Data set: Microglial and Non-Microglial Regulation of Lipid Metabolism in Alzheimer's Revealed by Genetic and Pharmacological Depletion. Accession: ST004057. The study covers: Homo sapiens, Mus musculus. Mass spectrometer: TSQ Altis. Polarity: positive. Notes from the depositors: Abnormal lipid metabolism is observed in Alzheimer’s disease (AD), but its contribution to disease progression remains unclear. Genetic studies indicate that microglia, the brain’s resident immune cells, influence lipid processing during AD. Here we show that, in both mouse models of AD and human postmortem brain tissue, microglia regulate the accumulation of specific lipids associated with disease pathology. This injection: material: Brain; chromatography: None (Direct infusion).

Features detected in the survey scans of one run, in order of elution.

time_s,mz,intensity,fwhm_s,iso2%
373,670.4,2.5e5,13,-
373,973.0,2.4e5,5,-
373,618.7,2.3e5,10,-
373,705.9,1.7e5,7,-
373,974.6,1.7e5,14,-
374,616.4,2.3e5,25,-
374,918.8,2.1e5,8,-
374,994.4,2.0e5,14,-
374,965.9,1.4e5,10,-
374,989.3,1.2e5,10,-
375,716.9,2.2e5,16,-
375,963.4,2.2e5,11,-
375,962.2,2.0e5,7,-
375,613.6,2.0e5,9,-
375,671.8,1.8e5,14,-
375,987.0,1.5e5,4,-
376,704.4,2.6e5,35,-
376,713.9,2.4e5,28,-
376,656.3,2.3e5,38,-
376,662.7,2.0e5,10,-
376,858.7,1.9e5,11,-
376,941.1,1.1e5,9,-
376,709.6,2.3e5,17,-
376,915.6,1.8e5,13,-
376,927.1,1.5e5,25,-
376,995.3,1.5e5,21,-
377,865.5,2.6e5,66,-
377,993.7,2.4e5,10,-
377,610.9,2.4e5,16,-
377,867.9,2.2e5,17,-
377,913.2,1.8e5,10,-
377,977.8,1.7e5,7,-
378,674.8,2.6e5,7,-
378,661.8,2.5e5,18,-
378,948.9,2.4e5,9,-
378,668.2,2.4e5,19,-
378,903.5,2.3e5,38,-
378,887.3,2.3e5,10,-
378,901.7,2.3e5,37,-
378,888.6,2.1e5,10,-
